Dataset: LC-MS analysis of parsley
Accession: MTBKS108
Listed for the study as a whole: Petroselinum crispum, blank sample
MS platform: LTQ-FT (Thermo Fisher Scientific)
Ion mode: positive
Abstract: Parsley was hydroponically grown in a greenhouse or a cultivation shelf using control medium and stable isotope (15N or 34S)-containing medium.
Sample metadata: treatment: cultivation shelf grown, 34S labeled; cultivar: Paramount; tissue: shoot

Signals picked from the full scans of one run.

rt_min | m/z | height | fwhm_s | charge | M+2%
96.57 | 423.2758 | 5.0e4 | 21 | 1 | -
96.57 | 405.2652 | 1.7e4 | 21 | 1 | -
96.79 | 602.4355 | 3.3e4 | 13 | 1 | 4
96.84 | 731.3809 | 1.7e4 | 18 | 1 | -
96.88 | 818.5460 | 4.0e4 | 21 | 1 | 6
96.88 | 839.4757 | 3.1e4 | 18 | 1 | 9
96.88 | 710.4513 | 1.6e4 | 18 | 1 | -
96.92 | 327.2724 | 8.8e4 | 73 | - | -
96.96 | 482.3262 | 5.9e4 | 42 | 1 | -
97.19 | 650.4215 | 6.2e4 | 13 | 1 | 8
97.27 | 885.4612 | 4.2e4 | 15 | 1 | 8
97.27 | 847.5057 | 2.3e4 | 15 | 1 | 10
97.32 | 864.5320 | 7.2e4 | 18 | 1 | 6
97.62 | 327.2725 | 8.9e4 | 49 | 1 | 1
97.66 | 403.2343 | 8.6e4 | 18 | 1 | -
97.66 | 441.1905 | 3.4e4 | 18 | 1 | 5
97.66 | 425.2166 | 1.9e4 | 18 | 1 | -
97.75 | 796.5262 | 3.7e4 | 21 | 1 | 7
97.75 | 817.4562 | 2.2e4 | 41 | 1 | -
97.83 | 803.3900 | 6.3e4 | 18 | 1 | 4
97.83 | 287.0924 | 1.8e4 | 31 | 1 | -
97.88 | 864.5326 | 6.9e4 | 16 | 1 | 6
97.88 | 885.4617 | 3.8e4 | 16 | 1 | 6
97.96 | 324.2911 | 1.9e4 | 23 | 1 | -
98.18 | 409.2754 | 8.3e4 | 23 | 1 | -
98.22 | 583.4180 | 4.3e4 | 26 | 1 | 3
98.22 | 565.4076 | 3.7e4 | 26 | 1 | 4
98.22 | 601.4254 | 3.1e4 | 23 | 1 | -
98.26 | 796.5267 | 3.4e4 | 15 | 1 | -
98.26 | 817.4566 | 2.1e4 | 15 | 1 | 7
98.35 | 489.2297 | 3.2e4 | 18 | 1 | -
98.35 | 282.2802 | 2.6e4 | 13 | - | -
98.39 | 520.2726 | 2.0e4 | 18 | 1 | -
98.56 | 282.2803 | 3.6e4 | 34 | - | -
98.60 | 421.2030 | 3.8e4 | 20 | 1 | -
98.77 | 746.4751 | 2.0e4 | 20 | 1 | -
98.81 | 700.4693 | 7.0e4 | 34 | 1 | -
98.81 | 639.4069 | 6.3e4 | 60 | 1 | -
98.85 | 299.2019 | 2.4e4 | 10 | - | -
98.85 | 721.3986 | 2.3e4 | 34 | 1 | -
98.85 | 794.5117 | 1.9e4 | 17 | 1 | -
98.85 | 599.3910 | 1.7e4 | 46 | - | -
98.97 | 943.5289 | 3.4e4 | 24 | 1 | 10
99.01 | 599.3946 | 1.5e4 | 57 | 1 | 13
99.05 | 299.2020 | 5.2e4 | 12 | - | -
99.05 | 820.5652 | 3.4e4 | 21 | 1 | 7
99.08 | 425.2923 | 4.7e4 | 12 | 1 | -
99.08 | 583.4185 | 1.7e4 | 41 | - | -
99.12 | 655.4010 | 7.1e4 | 36 | 1 | 5
99.12 | 463.1340 | 1.6e4 | 19 | 1 | 15
99.16 | 445.1227 | 7.5e4 | 26 | 1 | 8
99.16 | 488.3618 | 2.8e4 | 19 | 1 | -
99.20 | 631.4049 | 4.4e4 | 31 | 1 | 10
99.20 | 597.3989 | 2.7e4 | 40 | - | -
99.48 | 282.2805 | 4.1e4 | 22 | - | -
99.48 | 548.3621 | 3.0e4 | 17 | 1 | -
99.64 | 940.5783 | 9.0e4 | 22 | 1 | -
99.64 | 815.4422 | 5.9e4 | 17 | 1 | 4
99.64 | 904.5377 | 5.6e4 | 19 | - | -
99.64 | 943.5290 | 2.4e4 | 19 | 1 | -
99.76 | 282.2804 | 2.7e4 | 12 | - | -
99.92 | 565.4083 | 1.8e4 | 36 | 1 | -
99.96 | 328.2861 | 1.8e4 | 14 | - | -
100.04 | 282.2803 | 4.9e4 | 22 | 1 | -
100.04 | 653.5769 | 3.4e4 | 48 | - | -
100.04 | 611.4715 | 3.1e4 | 19 | 1 | -
100.04 | 606.3678 | 1.6e4 | 15 | 1 | -
100.09 | 970.6199 | 5.9e4 | 22 | 1 | 6
100.13 | 991.5504 | 2.1e4 | 22 | 1 | 11
100.28 | 720.5112 | 2.7e4 | 14 | 1 | -
100.32 | 339.1608 | 4.3e4 | 12 | 1 | -
100.32 | 299.2020 | 3.3e4 | 16 | 1 | -
100.36 | 672.3793 | 5.9e4 | 28 | 1 | -
100.36 | 602.4328 | 2.7e4 | 12 | 1 | -
100.40 | 328.2862 | 2.4e4 | 47 | 1 | -
100.40 | 888.5566 | 1.7e4 | 12 | 1 | -
100.44 | 815.4416 | 1.2e5 | 12 | 1 | 3
100.44 | 299.2019 | 4.8e4 | 14 | 2 | -
100.44 | 615.3933 | 2.1e4 | 33 | 1 | -
100.48 | 546.6008 | 2.3e4 | 184 | 1 | -
100.51 | 818.5488 | 4.8e4 | 14 | 1 | 7
100.51 | 615.3886 | 2.3e4 | 28 | 1 | -
100.51 | 839.4783 | 1.9e4 | 16 | 1 | -
100.51 | 819.5521 | 1.6e4 | 14 | 1 | -
100.55 | 651.1603 | 1.1e5 | 75 | 1 | 3
100.55 | 344.3174 | 6.1e4 | 14 | 1 | -
100.55 | 584.4219 | 3.8e4 | 18 | - | -
100.55 | 717.5302 | 1.8e4 | 108 | - | -
100.63 | 742.4953 | 1.9e4 | 11 | 1 | -
100.67 | 738.4848 | 3.1e4 | 14 | 1 | -
100.67 | 421.2031 | 2.9e4 | 14 | 1 | -
100.67 | 759.4147 | 1.9e4 | 14 | 1 | -
100.67 | 931.5864 | 1.6e4 | 25 | 1 | -
100.74 | 910.6549 | 5.9e4 | 30 | 1 | 7
100.74 | 445.2373 | 5.3e4 | 12 | 1 | -
100.78 | 407.2809 | 1.2e5 | 12 | 1 | 5
100.78 | 424.3081 | 3.3e4 | 12 | - | -
100.78 | 438.3236 | 2.5e4 | 12 | 1 | -
100.78 | 325.2176 | 2.0e4 | 12 | 1 | -
100.90 | 618.4109 | 2.4e4 | 14 | - | -
100.90 | 635.4356 | 1.6e4 | 9 | 1 | -
100.90 | 913.7171 | 1.6e4 | 14 | 1 | -
100.94 | 584.4224 | 5.2e4 | 11 | - | -
100.94 | 794.5134 | 1.6e4 | 11 | - | -
101.05 | 280.2646 | 4.7e4 | 7 | 1 | -
101.05 | 414.3236 | 4.1e4 | 12 | 1 | -
101.05 | 526.4348 | 2.2e4 | 16 | 1 | -
101.05 | 565.4082 | 1.6e4 | 30 | - | -
101.09 | 631.1182 | 6.4e4 | 23 | 1 | 18
101.09 | 684.2086 | 4.8e4 | 30 | 1 | 18
101.09 | 624.2048 | 3.6e4 | 21 | 1 | 16
101.09 | 205.1959 | 2.6e4 | 14 | 1 | -
101.13 | 592.5521 | 1.4e5 | 14 | 1 | 3
101.13 | 280.2647 | 8.0e4 | 9 | 1 | -
101.21 | 957.6005 | 6.6e4 | 26 | 1 | 7
101.21 | 482.4081 | 2.7e4 | 16 | 1 | -
101.25 | 794.5108 | 1.1e5 | 9 | 1 | 3
101.25 | 815.4413 | 3.8e4 | 9 | 1 | -
101.28 | 431.3539 | 1.3e5 | 51 | 1 | -
101.28 | 623.2538 | 6.7e4 | 12 | 1 | -
101.32 | 583.4387 | 1.2e5 | 12 | 1 | -
101.32 | 801.4608 | 9.9e4 | 12 | 1 | 4
101.32 | 375.2698 | 6.8e4 | 11 | 1 | -
101.36 | 203.1800 | 4.9e4 | 9 | 1 | -
101.36 | 705.5685 | 2.3e4 | 11 | 1 | -
101.40 | 602.4315 | 1.0e5 | 18 | 1 | -
101.40 | 639.5600 | 4.5e4 | 23 | 1 | -
101.40 | 1250.1656 | 1.9e4 | 16 | 1 | 48
101.40 | 262.2174 | 1.5e4 | 14 | - | -
101.44 | 653.5755 | 1.3e5 | 18 | 1 | 3
101.44 | 336.3273 | 5.6e4 | 7 | 1 | -
101.44 | 937.8692 | 4.8e4 | 11 | 1 | 17
101.44 | 595.5337 | 2.5e4 | 37 | - | -
101.47 | 327.2728 | 2.0e4 | 32 | - | -
101.51 | 336.3275 | 9.3e4 | 9 | 1 | -
101.51 | 583.4182 | 6.4e4 | 16 | 1 | 4
101.59 | 526.4347 | 1.7e4 | 16 | - | -
101.63 | 393.2807 | 6.5e4 | 14 | 1 | -
101.63 | 616.4160 | 4.2e4 | 29 | - | -
101.67 | 1088.6469 | 9.6e4 | 14 | 1 | 10
101.67 | 585.4548 | 2.8e4 | 17 | 1 | -
101.67 | 1109.5815 | 2.2e4 | 17 | 1 | 17
101.75 | 1109.5777 | 1.6e4 | 22 | - | -
101.79 | 890.5712 | 5.4e4 | 10 | 1 | -
101.79 | 482.4081 | 3.0e4 | 13 | 1 | -
101.79 | 911.5019 | 2.5e4 | 10 | 1 | -
101.88 | 765.4401 | 1.2e5 | 13 | 1 | 3
101.88 | 416.3667 | 1.1e5 | 43 | 1 | -
101.88 | 727.4836 | 5.2e4 | 10 | 1 | 5
101.92 | 438.3814 | 1.7e4 | 18 | 1 | -
101.96 | 745.4957 | 1.1e5 | 14 | 1 | 6
102.04 | 799.4461 | 1.3e5 | 17 | 1 | -
102.04 | 761.4897 | 5.7e4 | 19 | 1 | 6
102.04 | 401.2918 | 2.5e4 | 12 | 1 | -
102.04 | 581.4235 | 1.6e4 | 12 | 1 | -
102.08 | 820.5638 | 2.2e4 | 12 | 1 | -
102.16 | 619.4357 | 1.2e5 | 22 | - | -
102.16 | 617.4236 | 8.2e4 | 33 | - | -
102.32 | 887.4793 | 1.3e5 | 24 | 1 | 6
102.32 | 849.5227 | 2.9e4 | 12 | 1 | 8
102.32 | 591.2552 | 2.2e4 | 14 | 1 | -
102.32 | 751.5363 | 2.0e4 | 14 | 1 | 15
102.40 | 483.2560 | 3.1e4 | 12 | 1 | -
102.44 | 418.2889 | 9.4e4 | 14 | 1 | -
102.44 | 728.5007 | 3.0e4 | 14 | 1 | -
102.48 | 601.4259 | 1.3e5 | 29 | 1 | -
102.48 | 352.3228 | 1.7e4 | 7 | - | -
102.52 | 970.6214 | 3.2e4 | 12 | 1 | 9
102.56 | 778.5172 | 1.1e5 | 12 | 1 | -
102.56 | 799.4482 | 7.6e4 | 12 | 1 | -
102.56 | 761.4908 | 1.6e4 | 15 | 1 | -
102.60 | 459.3861 | 5.7e4 | 12 | 1 | -
102.60 | 352.3230 | 4.6e4 | 12 | 1 | -
102.60 | 441.3756 | 2.7e4 | 12 | 1 | -
102.64 | 554.1801 | 7.1e4 | 15 | 1 | 11
102.64 | 575.1097 | 4.7e4 | 15 | 1 | 13
102.64 | 519.1425 | 4.1e4 | 12 | 1 | -
102.64 | 371.1035 | 1.6e4 | 15 | - | -
102.64 | 568.1962 | 1.5e4 | 15 | 1 | -
102.68 | 602.4368 | 3.1e4 | 10 | 1 | -
102.76 | 473.3076 | 9.2e4 | 10 | 1 | -
102.76 | 536.3767 | 8.5e4 | 12 | 1 | -
102.76 | 379.2286 | 1.6e4 | 10 | - | -
102.84 | 593.2709 | 8.4e4 | 10 | 1 | -
102.92 | 485.2714 | 7.1e4 | 12 | 1 | -
102.92 | 941.4922 | 2.9e4 | 17 | 1 | -
102.92 | 920.5608 | 1.7e4 | 19 | 1 | 12
103.00 | 575.3385 | 4.8e4 | 10 | 1 | -
103.00 | 554.4091 | 4.0e4 | 10 | 1 | -
103.20 | 617.4028 | 5.2e4 | 9 | 1 | 8
103.23 | 451.2884 | 1.9e4 | 18 | 1 | -
103.27 | 1271.8197 | 5.6e4 | 13 | 1 | 29
103.27 | 631.4078 | 3.2e4 | 41 | - | -
103.27 | 1255.8515 | 2.4e4 | 15 | 1 | 35
103.30 | 600.3979 | 6.3e4 | 11 | - | -
103.34 | 746.5326 | 4.5e4 | 11 | 1 | 6
103.38 | 648.4717 | 2.9e4 | 15 | - | -
103.38 | 767.4638 | 1.5e4 | 21 | 1 | -
103.42 | 625.2744 | 2.1e4 | 11 | 1 | -
103.45 | 119.8853 | 1.6e4 | 15 | - | -
